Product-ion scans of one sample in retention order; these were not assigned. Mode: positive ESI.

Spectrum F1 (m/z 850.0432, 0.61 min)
	807.9973 : 100
	452.9294 : 18
	809.0235 : 18
	322.6752 : 17
	695.9908 : 17
	245.9282 : 17
	350.8937 : 14
	655.9722 : 14
	509.9691 : 13
	675.9780 : 13
	132.9941 : 13
	471.9488 : 13
	370.0034 : 12
	622.9062 : 12
	623.0055 : 12
	318.8146 : 12
	328.9658 : 12
	761.0665 : 12

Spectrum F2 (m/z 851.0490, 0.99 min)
	807.9985 : 100
	809.0098 : 44
	337.1255 : 12
	545.6913 : 9
	569.1559 : 9
	496.9490 : 9
	809.0793 : 9
	291.9207 : 8
	630.6076 : 8
	631.5768 : 8
	537.3985 : 8
	267.1340 : 8
	500.9868 : 8
	752.8647 : 8
	472.9743 : 8
	366.1422 : 7
	796.2733 : 7
	623.0201 : 7

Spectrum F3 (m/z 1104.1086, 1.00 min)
	183.0995 : 100
	181.0834 : 26
	597.3889 : 18
	822.4039 : 17
	501.1426 : 15
	295.1198 : 14
	668.9411 : 13
	117.0419 : 13
	184.1026 : 13
	707.8975 : 12
	185.0184 : 12
	185.0671 : 12
	223.0961 : 12
	531.1426 : 12
	943.9894 : 12
	341.1208 : 12
	512.9641 : 12
	830.0062 : 12

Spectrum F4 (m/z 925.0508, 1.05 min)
	922.0089 : 100
	923.0124 : 21
	789.9882 : 12
	677.9772 : 10
	565.9607 : 6
	321.9282 : 5
	790.9907 : 4
	247.9308 : 3
	453.9466 : 3
	545.9572 : 3
	250.9133 : 3
	678.9750 : 3
	229.9203 : 2
	454.9375 : 2
	433.9356 : 2
	675.9715 : 2
	319.9313 : 2
	175.9883 : 2

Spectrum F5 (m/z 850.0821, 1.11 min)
	807.9990 : 100
	809.0021 : 29
	659.5156 : 9
	621.4919 : 9
	183.0920 : 8
	250.8810 : 7
	553.0180 : 7
	705.0640 : 7
	727.0835 : 7
	419.0530 : 7
	489.9119 : 7
	644.9097 : 7
	717.1174 : 7
	505.9438 : 7
	654.0930 : 7
	692.7255 : 7
	441.1107 : 7
	342.0432 : 7

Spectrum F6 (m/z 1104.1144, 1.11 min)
	183.0987 : 100
	181.0840 : 31
	943.9888 : 23
	723.9500 : 11
	279.1089 : 10
	81.8990 : 10
	81.0678 : 10
	844.3789 : 9
	237.1398 : 9
	343.2137 : 9
	283.9872 : 8
	650.5275 : 8
	884.1125 : 8
	211.0581 : 8
	640.5438 : 8
	713.0281 : 8
	660.8798 : 8
	745.8419 : 8

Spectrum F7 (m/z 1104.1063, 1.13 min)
	183.0986 : 100
	184.1009 : 20
	181.0829 : 20
	521.0257 : 12
	909.2891 : 10
	734.9333 : 9
	927.3133 : 9
	357.1680 : 9
	778.9165 : 9
	187.0063 : 8
	920.7364 : 8
	661.0433 : 8
	791.4373 : 8
	337.1655 : 8
	559.9561 : 8
	1086.9690 : 8
	185.0751 : 8
	864.8944 : 8

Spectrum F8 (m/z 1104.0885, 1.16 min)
	183.0993 : 100
	182.0871 : 15
	944.0027 : 14
	377.9557 : 13
	181.0845 : 12
	181.8832 : 12
	185.0237 : 12
	203.0492 : 11
	184.1091 : 11
	181.1026 : 10
	995.9319 : 10
	183.1647 : 10
	334.0762 : 10
	247.0780 : 9
	587.9628 : 9
	808.8979 : 9
	78.0139 : 9
	278.0668 : 9

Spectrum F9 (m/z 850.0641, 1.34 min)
	808.0008 : 100
	809.0092 : 39
	543.9630 : 24
	451.9417 : 14
	135.9897 : 14
	407.9411 : 13
	356.9615 : 13
	309.0092 : 13
	571.9297 : 13
	480.9783 : 12
	678.0134 : 12
	290.2784 : 12
	431.9347 : 12
	510.8178 : 12
	535.1234 : 12
	232.9388 : 12
	461.9631 : 12
	676.9937 : 11

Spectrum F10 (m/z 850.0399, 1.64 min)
	808.0010 : 100
	675.9772 : 25
	339.9523 : 19
	319.9359 : 17
	243.9559 : 13
	808.9910 : 12
	358.9479 : 11
	564.9647 : 11
	502.3807 : 10
	150.9845 : 10
	225.0696 : 10
	286.1091 : 10
	808.0959 : 10
	321.8930 : 10
	410.9428 : 9
	359.9382 : 9
	466.4145 : 9
	548.0720 : 9

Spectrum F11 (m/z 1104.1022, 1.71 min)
	183.0995 : 100
	184.1076 : 12
	1082.3330 : 10
	181.0823 : 9
	81.1001 : 8
	943.9783 : 8
	267.1536 : 7
	182.0899 : 7
	807.9430 : 7
	457.3035 : 7
	622.9805 : 7
	1062.9376 : 6
	1065.4807 : 6
	126.9100 : 6
	659.1382 : 6
	233.0816 : 6
	165.0896 : 6
	654.8108 : 5

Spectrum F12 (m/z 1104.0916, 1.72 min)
	183.0992 : 100
	181.0846 : 15
	184.1012 : 13
	943.9767 : 10
	185.1321 : 8
	991.9830 : 8
	151.8117 : 8
	407.4274 : 8
	269.0976 : 7
	130.9631 : 7
	165.0847 : 7
	107.9489 : 7
	185.1132 : 6
	469.0729 : 6
	165.1291 : 6
	377.0172 : 6
	617.2955 : 6
	701.0363 : 5

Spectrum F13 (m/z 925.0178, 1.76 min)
	922.0103 : 100
	923.0098 : 28
	677.9750 : 14
	789.9902 : 12
	565.9605 : 6
	433.9459 : 5
	321.9293 : 4
	453.9467 : 4
	341.9350 : 4
	790.9872 : 3
	247.9309 : 3
	229.9237 : 2
	238.9545 : 2
	545.9559 : 2
	563.9667 : 2
	319.9347 : 2
	454.9388 : 2
	678.9696 : 2

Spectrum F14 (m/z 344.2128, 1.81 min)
	183.1003 : 100
	182.0900 : 22
	105.0396 : 16
	49.0155 : 15
	125.0908 : 14
	172.0382 : 13
	143.0572 : 12
	223.1705 : 12
	255.0118 : 12
	82.0737 : 12
	155.0310 : 12
	181.0583 : 12
	223.0963 : 12
	163.1242 : 11
	106.0359 : 11
	222.9864 : 11
	154.0545 : 10
	185.0753 : 10

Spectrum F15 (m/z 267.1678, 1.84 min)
	265.1369 : 100
	157.0504 : 59
	161.0544 : 54
	194.9342 : 52
	170.9262 : 51
	215.0444 : 50
	140.0241 : 49
	208.9861 : 47
	223.0100 : 47
	209.1213 : 44
	129.0765 : 43
	94.0358 : 43
	180.0855 : 43
	191.0556 : 43
	219.2073 : 43
	72.9099 : 42
	183.1002 : 41
	143.1023 : 39

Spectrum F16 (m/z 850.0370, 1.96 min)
	807.9996 : 100
	809.0015 : 22
	675.9666 : 22
	412.9288 : 11
	221.0839 : 10
	454.9208 : 10
	101.9859 : 10
	452.9549 : 9
	658.2245 : 9
	808.0966 : 9
	175.9940 : 9
	472.9613 : 9
	458.0266 : 9
	563.9721 : 9
	429.1108 : 9
	151.9905 : 8
	365.9787 : 8
	810.0922 : 8

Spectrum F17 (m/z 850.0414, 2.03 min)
	807.9994 : 100
	808.9956 : 21
	850.0467 : 8
	240.0920 : 8
	755.1252 : 7
	706.1155 : 7
	335.0984 : 7
	809.9874 : 7
	217.0515 : 6
	502.1447 : 6
	181.0903 : 6
	572.0393 : 6
	671.5049 : 6
	446.1035 : 6
	538.9901 : 6
	808.1349 : 6
	535.8092 : 5
	599.6804 : 5

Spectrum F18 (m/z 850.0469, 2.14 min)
	807.9983 : 100
	675.9772 : 22
	230.9913 : 13
	270.0933 : 12
	155.9806 : 11
	246.9187 : 11
	266.1825 : 11
	348.9739 : 11
	484.9859 : 11
	109.1172 : 11
	584.0444 : 11
	635.9891 : 11
	47.9272 : 10
	563.9568 : 10
	544.0247 : 10
	229.0671 : 10
	318.8783 : 10
	665.1761 : 10

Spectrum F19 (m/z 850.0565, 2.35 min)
	807.9998 : 100
	675.9857 : 22
	115.0198 : 18
	808.9882 : 16
	693.9879 : 15
	336.2134 : 15
	149.9527 : 13
	451.9595 : 12
	299.9326 : 12
	471.9542 : 12
	670.0217 : 12
	165.9376 : 11
	313.9932 : 11
	429.9557 : 11
	109.0654 : 11
	112.8716 : 11
	695.9662 : 11
	241.0883 : 11

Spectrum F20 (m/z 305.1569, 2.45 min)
	137.0605 : 100
	305.1575 : 42
	122.0405 : 24
	138.0624 : 22
	124.9396 : 16
	157.0805 : 16
	137.0820 : 15
	149.0653 : 15
	146.1853 : 14
	222.0609 : 14
	146.0410 : 14
	197.0530 : 14
	272.1204 : 14
	122.0864 : 14
	142.0458 : 14
	213.0943 : 14
	231.1004 : 13
	240.0983 : 13

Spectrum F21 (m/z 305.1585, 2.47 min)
	137.0602 : 100
	305.1578 : 57
	273.1097 : 43
	138.0636 : 32
	122.0366 : 31
	213.0923 : 30
	122.0557 : 26
	303.1322 : 23
	181.0631 : 22
	146.9701 : 20
	260.1407 : 17
	199.1494 : 16
	124.0476 : 16
	234.9922 : 16
	191.0663 : 16
	167.0282 : 15
	97.0291 : 15
	111.0431 : 15

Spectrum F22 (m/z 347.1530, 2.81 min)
	211.0748 : 100
	165.0699 : 35
	169.0647 : 28
	183.0796 : 28
	235.0698 : 26
	185.0819 : 25
	152.0639 : 23
	231.0774 : 23
	153.0692 : 22
	219.0855 : 21
	147.0428 : 21
	168.0533 : 21
	225.0871 : 21
	251.0732 : 20
	218.0684 : 20
	206.0727 : 19
	226.0930 : 19
	154.0669 : 18

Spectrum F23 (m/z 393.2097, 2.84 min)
	393.2076 : 100
	151.0400 : 12
	149.0241 : 8
	209.0773 : 7
	235.1505 : 6
	111.1311 : 5
	108.0232 : 5
	155.0736 : 5
	255.0180 : 5
	175.0718 : 5
	110.0373 : 5
	149.0870 : 5
	216.0870 : 4
	206.0984 : 4
	210.0800 : 4
	128.0595 : 4
	156.8910 : 4
	288.1614 : 4

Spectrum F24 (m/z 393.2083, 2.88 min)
	393.2090 : 100
	209.0787 : 14
	151.0395 : 11
	207.0988 : 7
	221.0857 : 6
	181.0501 : 6
	212.8445 : 6
	249.1581 : 6
	245.0101 : 5
	322.1109 : 5
	183.0760 : 5
	209.0494 : 5
	363.2257 : 5
	151.1092 : 5
	179.0775 : 5
	335.1567 : 5
	163.0326 : 5
	166.0733 : 5

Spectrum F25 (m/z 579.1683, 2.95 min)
	579.1677 : 100
	167.0704 : 63
	265.1455 : 42
	323.1442 : 23
	283.1509 : 19
	193.0858 : 17
	309.1299 : 16
	281.1027 : 15
	307.1113 : 15
	181.0508 : 14
	221.0808 : 14
	237.0663 : 14
	267.0656 : 14
	189.0176 : 13
	402.4609 : 12
	366.1915 : 12
	577.1876 : 12
	111.0367 : 11

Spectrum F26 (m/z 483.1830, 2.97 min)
	483.1844 : 100
	481.2646 : 81
	265.1449 : 30
	282.1366 : 25
	193.0632 : 24
	283.1478 : 23
	281.1366 : 23
	137.0578 : 22
	297.1401 : 22
	221.0512 : 21
	297.1148 : 20
	210.0741 : 20
	284.1012 : 19
	123.0447 : 19
	265.0836 : 19
	255.1227 : 18
	267.1569 : 18
	138.0661 : 17

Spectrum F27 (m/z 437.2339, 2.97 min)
	437.2336 : 100
	167.0768 : 9
	307.1034 : 9
	249.1410 : 8
	137.0598 : 8
	159.0429 : 8
	251.1268 : 7
	267.1530 : 7
	147.0407 : 7
	254.1522 : 7
	117.0698 : 6
	207.1416 : 6
	268.0935 : 6
	136.0546 : 6
	391.1932 : 6
	221.0216 : 6
	219.0217 : 6
	161.0959 : 6

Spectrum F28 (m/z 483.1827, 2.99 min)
	483.1834 : 100
	481.2617 : 48
	137.0596 : 26
	265.0829 : 21
	225.1097 : 14
	283.1550 : 13
	266.0895 : 13
	194.0731 : 11
	297.1095 : 11
	237.0387 : 10
	207.0798 : 9
	122.0354 : 9
	147.0383 : 8
	165.0674 : 7
	281.1426 : 7
	182.0762 : 7
	303.0914 : 7
	210.0693 : 7

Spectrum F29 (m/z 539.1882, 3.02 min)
	539.1852 : 100
	265.1343 : 49
	151.0401 : 44
	295.1505 : 38
	181.0513 : 37
	297.1655 : 33
	309.1361 : 33
	281.1329 : 32
	267.1617 : 28
	395.4828 : 27
	298.1642 : 24
	293.1360 : 24
	283.1509 : 22
	309.1650 : 21
	325.1639 : 21
	179.0619 : 21
	299.1466 : 21
	353.2012 : 21

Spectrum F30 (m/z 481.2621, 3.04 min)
	481.2612 : 100
	137.0595 : 35
	267.1553 : 14
	222.0647 : 11
	138.0643 : 10
	172.0870 : 9
	231.1217 : 9
	239.1205 : 9
	265.0913 : 8
	264.0859 : 8
	194.0697 : 8
	224.0860 : 8
	285.1164 : 8
	266.0815 : 8
	427.1969 : 7
	253.0856 : 7
	281.1320 : 7
	152.0590 : 7

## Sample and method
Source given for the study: Homo sapiens
Acquired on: maXis
Preparation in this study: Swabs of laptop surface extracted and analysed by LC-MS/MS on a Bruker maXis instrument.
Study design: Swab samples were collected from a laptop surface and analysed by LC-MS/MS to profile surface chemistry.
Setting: laptop surface
Material: laptop surface swab
Study: laptop v3
